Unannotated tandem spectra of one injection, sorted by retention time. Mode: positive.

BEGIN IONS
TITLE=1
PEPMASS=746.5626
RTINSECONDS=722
746.5613 100
744.8398 2
744.6206 2
744.5914 2
744.5090 6
743.5670 14
743.5012 38
742.5009 19
734.8215 2
709.3622 2
703.3995 2
701.3885 3
647.3911 3
646.2554 3
636.4484 2
635.4456 2
634.4340 21
634.3489 2
633.4323 31
629.6492 3
610.5906 5
590.4525 3
583.3962 2
571.5623 2
522.3015 6
521.3049 9
494.5818 3
475.2995 3
462.3085 2
425.6914 3
400.3156 4
325.1906 5
265.0815 3
260.0858 3
239.0595 3
223.0534 4
END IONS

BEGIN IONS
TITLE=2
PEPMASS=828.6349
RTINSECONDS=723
828.6281 100
826.6246 6
809.0478 3
716.4974 7
696.5167 3
666.4263 2
619.4028 3
577.4322 3
498.3396 3
482.3577 5
480.3285 10
453.2220 4
433.1868 3
410.2611 4
405.2607 3
393.2799 4
392.2884 14
391.2811 38
378.2653 3
368.2013 6
365.1306 3
355.0683 3
352.2076 4
349.2298 6
323.1402 6
305.1123 3
304.1235 4
294.2082 4
283.2635 2
279.1418 8
278.1348 3
256.0747 3
232.1367 5
208.1384 3
207.1439 6
195.0955 3
END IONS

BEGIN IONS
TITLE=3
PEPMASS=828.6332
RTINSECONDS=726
828.6327 100
815.1072 4
767.2210 3
731.5741 4
727.3447 4
717.5022 4
716.5116 4
711.4182 3
709.4484 5
694.9943 4
688.3628 3
627.5035 7
576.4505 6
575.4171 5
549.1074 5
506.1620 4
504.3541 5
498.3311 5
498.0387 4
491.6648 4
486.1364 4
480.3336 6
424.1013 4
392.2834 7
391.2855 42
349.2226 4
304.1136 6
299.2658 5
283.0264 5
278.1379 3
276.1381 4
271.0601 5
261.1317 6
256.0850 5
242.8460 6
222.1553 4
END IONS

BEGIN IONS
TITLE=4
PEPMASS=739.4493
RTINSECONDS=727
739.4482 100
737.5044 3
737.4097 2
722.4495 1
721.4375 3
720.5115 2
720.1560 1
719.5402 2
697.4752 1
665.4329 1
599.5113 1
585.4456 2
546.9865 1
533.9148 1
523.4703 1
499.2264 1
498.2254 3
497.2299 8
475.3873 2
475.2417 5
424.2008 1
423.1816 3
361.2346 1
337.2615 1
331.9113 1
321.2292 1
292.9294 1
284.9669 1
283.2728 1
236.9981 1
216.9870 3
200.9487 3
199.9874 2
198.9727 34
195.0119 1
176.0700 1
END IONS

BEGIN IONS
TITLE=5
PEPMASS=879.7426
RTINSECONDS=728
879.7404 100
876.9992 9
876.7024 10
854.1351 8
852.3932 15
835.3728 13
834.3605 9
803.4193 8
793.3632 8
793.3204 10
763.4412 8
762.5169 12
742.4672 8
741.4507 18
740.4518 32
739.4514 59
732.6136 10
623.5411 10
623.4916 12
599.5140 17
597.4893 11
579.5514 10
577.5217 12
575.4996 11
543.4749 10
522.8848 10
518.7755 9
476.8844 9
407.9847 9
363.1185 10
307.0695 10
299.3700 8
286.9149 12
280.9780 8
233.1937 9
226.9539 21
END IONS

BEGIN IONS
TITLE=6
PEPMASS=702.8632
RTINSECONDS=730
700.4461 5
679.4510 3
666.0995 9
603.5197 7
581.5387 8
579.5369 6
566.8967 11
563.5071 7
531.4359 5
528.4332 5
524.8251 8
511.8544 6
509.4543 11
479.4178 8
479.0627 6
472.3598 5
471.7422 7
471.1624 5
433.8526 7
412.8496 10
401.3684 10
374.8944 9
341.0622 5
308.3024 8
291.9302 9
264.9107 12
252.8812 8
240.9042 9
239.0313 4
227.9543 13
226.9510 100
226.8712 7
216.9232 7
END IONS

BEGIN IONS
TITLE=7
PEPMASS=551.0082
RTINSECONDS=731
548.4779 87
545.9529 75
529.9932 87
527.9039 69
525.8565 53
523.7089 58
518.9870 57
509.8771 82
493.4188 59
484.9883 66
481.4980 58
479.4797 68
463.9691 47
455.9284 63
455.4719 81
453.9728 67
441.9660 65
411.9393 47
394.4622 72
385.4601 100
377.4481 53
363.7402 53
350.9273 67
272.8892 64
261.0445 81
191.9686 64
166.9451 84
END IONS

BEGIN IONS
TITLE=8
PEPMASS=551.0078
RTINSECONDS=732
545.9581 62
537.0260 55
528.4746 41
527.8741 46
515.9580 44
510.0080 67
507.8983 39
499.4627 56
481.9812 50
473.9826 55
471.9957 40
466.6736 45
453.9727 100
441.4991 52
431.4947 46
423.4559 50
414.4601 54
413.3399 68
397.9757 54
386.9540 40
379.7341 42
375.9952 47
368.4506 69
367.9603 55
357.7929 38
307.8564 41
300.9387 56
268.1681 47
243.9677 45
234.1508 49
END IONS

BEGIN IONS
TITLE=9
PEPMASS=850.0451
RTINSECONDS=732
835.8636 7
809.0114 36
808.3788 5
808.2261 5
807.9995 100
796.2841 8
775.3464 6
675.9775 9
629.2175 5
597.6102 9
579.5319 6
574.6506 5
565.5408 6
565.1689 5
557.0361 9
551.5128 11
538.6477 6
537.1563 7
526.7816 10
523.4802 14
520.6644 6
473.0609 7
467.9020 5
435.2363 5
428.1417 10
402.2440 11
396.7763 6
355.2549 8
312.2013 8
312.0316 5
301.8675 7
299.2555 53
299.1941 9
282.8355 8
272.9768 13
243.2289 6
END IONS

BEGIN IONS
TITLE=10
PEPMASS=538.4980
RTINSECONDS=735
536.5927 73
536.2708 57
530.9507 70
523.3329 28
498.4928 62
480.4779 83
471.9929 72
471.1453 100
471.0732 77
464.8474 55
459.8604 55
442.4845 99
439.0264 81
432.8550 42
432.5114 94
423.4597 86
423.1047 68
395.4757 80
385.2679 67
369.4512 82
338.8503 81
327.9733 84
314.8610 85
310.0218 42
304.8125 38
289.9228 69
282.8169 56
261.8926 51
260.9697 97
238.8769 75
232.9222 60
230.9002 66
224.9440 51
221.8010 26
215.9174 82
196.8970 73
END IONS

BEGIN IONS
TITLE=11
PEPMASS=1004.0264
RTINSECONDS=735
999.9229 13
993.6995 12
957.0272 10
945.3651 14
945.0166 17
944.9712 16
943.9886 100
937.9559 11
923.0320 14
922.0107 41
917.7247 19
901.4758 20
887.0235 10
880.9594 11
854.5726 14
844.9730 16
840.4673 12
835.0516 14
834.0815 22
818.8428 11
816.6513 18
785.9811 13
773.0046 14
740.5958 14
728.0582 14
700.7030 11
685.0594 13
657.0759 10
593.5649 14
474.2868 12
439.1309 19
378.9480 10
333.9632 18
306.9689 11
285.9260 15
248.9039 22
END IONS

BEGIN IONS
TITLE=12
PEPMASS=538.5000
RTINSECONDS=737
529.2509 37
524.7724 43
510.5996 38
498.4898 65
491.1902 46
489.4913 49
470.2158 46
456.2130 59
455.7964 56
442.4835 61
441.5159 51
439.7643 39
433.4869 77
433.4062 36
431.5040 51
427.6974 36
424.4713 100
411.7236 38
404.4893 36
399.8219 47
399.7350 40
399.2488 47
397.2364 53
395.4738 46
393.0024 40
386.7614 41
386.4754 43
382.8149 47
366.7574 40
366.0294 47
349.3445 55
337.0124 39
330.9681 46
304.8549 37
266.9152 47
214.9128 46
END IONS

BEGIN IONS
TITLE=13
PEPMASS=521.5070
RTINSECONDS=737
503.1202 34
498.4968 36
485.0909 34
480.9838 44
480.8086 37
463.2283 32
453.4837 35
452.4963 43
451.4890 63
450.7579 34
444.9023 54
442.9855 38
442.4866 100
430.6848 40
424.9979 52
424.4870 38
421.1978 49
414.3276 32
412.8088 32
404.4883 85
382.7367 35
375.8966 35
373.7926 32
369.8342 41
369.7538 59
369.7155 39
368.9705 38
366.2524 33
336.2510 44
334.8358 48
321.9669 32
247.2073 36
212.9137 35
END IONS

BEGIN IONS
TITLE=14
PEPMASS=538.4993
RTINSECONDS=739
533.1393 22
526.6249 24
507.7103 20
505.6872 17
492.8542 27
487.8008 22
486.7436 22
480.4811 98
478.0477 21
468.2489 16
460.8138 23
451.4822 26
449.7526 21
439.7521 21
438.7329 23
431.3082 26
430.7411 27
428.2779 30
424.4740 47
415.7810 41
413.9464 30
395.7978 21
377.4670 100
360.8413 16
352.9806 16
352.8653 17
352.8246 23
336.7959 20
320.8261 19
317.7949 17
230.8920 29
214.9169 27
188.9138 16
END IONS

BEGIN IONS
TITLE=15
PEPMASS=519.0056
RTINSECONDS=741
516.4111 17
494.2232 24
467.2419 21
465.7316 19
463.6673 17
459.2239 23
451.4899 66
447.2084 24
442.9852 24
442.4813 56
438.7199 23
433.9377 17
431.9649 18
424.4738 100
397.8953 19
395.4872 54
386.9828 39
376.9835 19
375.2093 18
369.0002 21
368.3429 21
363.7999 19
361.3283 26
347.8217 24
341.9337 20
339.7883 34
339.0146 22
330.9753 23
325.8369 25
297.9357 17
291.1951 18
250.9351 22
217.8935 24
END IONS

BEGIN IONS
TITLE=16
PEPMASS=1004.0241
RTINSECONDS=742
1001.9482 5
1000.9603 6
983.9697 7
979.9485 7
945.9897 10
944.9754 16
943.9903 100
924.0273 7
922.9354 5
921.9938 9
918.9178 6
871.4412 11
851.7144 5
849.8613 6
833.6353 4
832.6270 4
805.9846 5
787.5542 14
781.6784 10
780.4915 4
768.1552 12
726.7555 6
681.5522 5
655.7446 6
542.8920 8
442.2148 6
431.9345 10
352.8586 9
324.9194 11
323.9023 5
307.9480 11
266.9109 8
248.8978 9
221.9237 7
198.9040 10
186.9252 5
END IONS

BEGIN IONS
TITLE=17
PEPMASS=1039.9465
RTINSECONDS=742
1039.9352 81
1024.9730 16
1021.9462 100
1016.7776 14
1006.0100 14
1001.9393 18
999.9426 15
995.9697 39
978.1620 19
977.9992 16
977.9357 58
977.7765 15
943.9836 16
929.9772 19
922.2383 17
922.0057 35
904.9651 14
897.9505 22
894.4875 15
894.0820 15
876.1676 17
841.5813 20
814.9283 16
806.6865 17
792.6940 19
792.6531 18
790.9904 14
693.9018 14
626.7239 19
624.9792 15
577.9034 15
545.0144 23
452.3292 15
449.4223 16
256.8567 17
248.9047 14
END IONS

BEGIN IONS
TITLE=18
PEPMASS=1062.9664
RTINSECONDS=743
1057.9552 20
1057.8269 13
1042.9528 13
1041.9562 26
1039.9421 100
1038.9614 15
1037.9813 17
1022.9531 15
1021.9317 98
1019.2144 22
1013.9531 21
1006.2253 17
1005.9545 32
996.9557 24
995.9532 15
993.9532 24
979.9519 18
977.9406 61
969.3674 18
922.0272 15
910.4991 21
874.5078 13
872.4974 20
863.9486 16
831.6817 18
826.9643 14
726.1400 22
559.2744 26
497.7066 16
451.0291 14
445.7675 20
393.1215 13
374.1920 17
315.8445 13
238.9202 15
224.9383 18
END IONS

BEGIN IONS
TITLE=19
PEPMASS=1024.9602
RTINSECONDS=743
1006.9734 11
1005.9297 11
1004.0911 11
1003.9388 42
1002.9382 20
1001.9414 100
985.9343 13
984.9262 11
983.9737 13
983.9249 34
972.3864 10
947.0742 11
927.1508 16
921.9913 11
871.6017 10
825.4966 22
715.6395 15
686.9521 10
642.1880 11
606.6577 12
592.8097 13
578.8992 9
577.6003 10
574.8003 14
536.8556 11
535.7427 9
488.7877 9
464.7856 10
428.8668 10
423.9968 12
350.9052 9
327.9142 14
296.3062 12
294.9165 10
252.8948 11
232.9253 10
END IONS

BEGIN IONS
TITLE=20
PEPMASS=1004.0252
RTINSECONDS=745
1001.9584 4
999.5936 4
994.9694 4
966.4349 4
945.1990 4
944.9973 37
944.3879 7
944.0687 14
943.9881 100
933.2124 8
923.0199 5
922.0489 6
922.0000 11
880.4762 4
874.0312 6
865.8394 5
855.2424 4
851.2767 5
831.5057 8
774.6656 5
750.1913 6
733.6115 4
623.8168 4
606.9663 9
586.4728 9
469.3049 5
457.8810 7
442.8989 6
400.8335 5
350.7699 5
340.3455 4
336.9539 5
266.9095 6
246.8751 10
210.9696 12
200.0583 7
END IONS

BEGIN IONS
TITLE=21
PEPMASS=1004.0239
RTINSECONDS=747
949.5220 4
946.9916 3
944.9906 21
943.9902 100
923.0219 7
922.0482 5
922.0009 9
850.5141 3
846.4006 4
812.7130 3
790.9926 4
685.6022 3
677.9912 6
510.4836 4
504.9341 4
466.2618 4
451.2876 4
444.1489 3
433.8110 7
419.4894 4
297.0947 3
END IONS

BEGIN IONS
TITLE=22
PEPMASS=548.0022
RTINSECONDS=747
531.1431 66
500.8582 45
486.8624 46
473.0278 46
470.3234 57
466.4439 66
463.1229 52
462.2870 50
451.9457 44
451.7580 47
441.4707 47
440.2591 79
431.7349 57
424.4677 100
421.4939 50
415.9948 58
411.8748 62
393.2432 53
392.8150 52
386.8080 75
386.2789 71
384.9083 66
378.2397 67
366.4483 50
362.9322 48
355.8685 45
343.2029 56
333.3163 49
222.9604 63
204.9599 48
END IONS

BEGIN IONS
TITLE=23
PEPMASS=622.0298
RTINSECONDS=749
622.0264 100
574.0238 7
545.6500 6
542.0159 7
540.0078 22
534.3888 6
525.8392 6
523.8116 8
523.7010 7
513.7144 7
511.3293 7
509.8812 3
498.2429 9
495.9983 5
493.7228 9
477.9780 4
475.9799 7
473.1910 6
455.9762 8
446.8749 7
439.2434 8
428.0152 4
417.9018 10
416.9803 4
378.7900 5
375.1530 5
361.9337 4
356.1964 5
349.4253 7
311.9510 5
294.9167 4
283.7830 9
267.9460 7
261.8402 8
242.9323 7
END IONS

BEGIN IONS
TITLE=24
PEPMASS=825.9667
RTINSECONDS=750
825.9675 100
824.0563 5
822.0228 17
758.4517 12
748.6755 6
747.0694 9
705.3083 8
700.8458 9
694.5981 7
689.9861 8
682.8945 6
672.2249 9
669.4337 5
658.9142 6
654.6669 8
652.6724 7
646.9810 6
635.0539 6
632.7802 9
628.9280 8
626.6621 6
620.2056 9
619.8645 18
606.2909 6
585.7720 4
569.8038 7
534.0323 8
529.1113 6
527.8284 6
519.8726 8
500.7449 6
486.8039 11
476.8501 6
472.3430 22
446.0416 10
325.9213 9
END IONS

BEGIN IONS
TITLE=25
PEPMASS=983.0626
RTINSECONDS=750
975.7818 8
954.6018 7
951.7372 12
949.8038 10
944.9916 9
943.9814 28
936.0162 7
923.0061 23
922.0182 100
921.1310 5
920.9993 5
915.9111 8
907.1968 9
854.9628 8
852.4681 12
833.6868 9
817.6426 12
816.8036 12
814.5795 7
784.9244 8
746.6346 13
730.6863 8
728.5372 10
710.8836 5
666.6785 9
652.7266 7
629.3887 10
484.8323 10
433.0439 6
413.8615 7
382.8763 16
380.2842 14
360.0280 9
314.2247 14
283.0450 8
233.8495 9
END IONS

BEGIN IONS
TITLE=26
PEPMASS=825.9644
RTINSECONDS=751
825.9616 100
822.0214 16
806.0123 4
783.9978 9
778.1987 8
768.7435 12
758.5137 6
751.7032 11
723.7247 8
684.5280 8
655.1628 10
650.1016 14
639.6422 9
620.8515 9
607.8583 15
581.9228 16
578.7411 9
556.8336 14
543.6063 7
503.2355 8
446.6790 12
432.8404 12
424.8362 11
346.9160 14
252.8834 16
END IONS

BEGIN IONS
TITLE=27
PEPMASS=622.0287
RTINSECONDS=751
622.0212 100
599.4457 8
583.0522 7
582.0862 4
574.1308 8
565.9301 8
540.0065 17
521.1085 7
492.9975 8
489.7543 9
477.9834 11
439.4005 8
424.8233 18
419.3146 11
395.4762 10
389.3994 9
373.9405 9
368.9621 6
304.8737 10
241.0742 10
END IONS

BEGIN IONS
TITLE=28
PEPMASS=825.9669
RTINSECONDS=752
825.9750 100
824.0360 5
823.0234 14
784.0933 5
734.8190 4
716.6038 4
693.9495 7
680.8312 4
678.6706 10
653.1313 10
647.7232 4
642.5089 7
637.6696 4
627.9826 4
617.1717 9
608.5278 5
595.7317 10
587.7368 9
579.7791 5
568.7905 9
561.4999 8
559.7502 8
546.8068 4
539.8050 7
530.7653 7
520.9073 9
495.7122 7
488.9375 6
488.8268 11
481.8679 6
467.9252 8
370.7258 7
271.0999 12
END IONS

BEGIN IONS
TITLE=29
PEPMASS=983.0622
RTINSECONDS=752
950.9557 10
944.9938 6
944.0003 25
924.0087 6
923.9102 6
923.0338 10
923.0013 6
922.0101 100
906.6373 11
873.5892 9
850.6240 5
828.3593 5
823.5568 4
804.8436 4
763.8073 7
752.0777 9
747.2236 12
733.5786 7
711.4888 7
670.6791 8
539.2193 9
487.7565 5
482.5363 17
428.8349 12
END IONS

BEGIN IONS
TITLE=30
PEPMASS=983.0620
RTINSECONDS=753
950.4845 9
946.9886 6
944.0587 10
943.9957 38
938.8930 9
932.4771 6
923.0135 30
922.0225 100
907.0051 7
901.6395 6
898.9087 9
879.9995 5
861.1882 7
858.6326 7
853.5095 7
845.7710 8
823.6724 9
819.5325 16
806.4399 9
789.9947 7
788.4267 7
766.6636 9
756.9218 14
748.7341 13
566.9647 10
490.7532 7
466.3802 7
424.4703 11
412.3574 10
341.0027 6
END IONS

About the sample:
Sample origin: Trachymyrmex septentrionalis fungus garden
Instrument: maXis
Method: C18 reversed phase, ESI, maXis Q-TOF
Material: fungus garden
Extract: dichloromethane/methanol
Title: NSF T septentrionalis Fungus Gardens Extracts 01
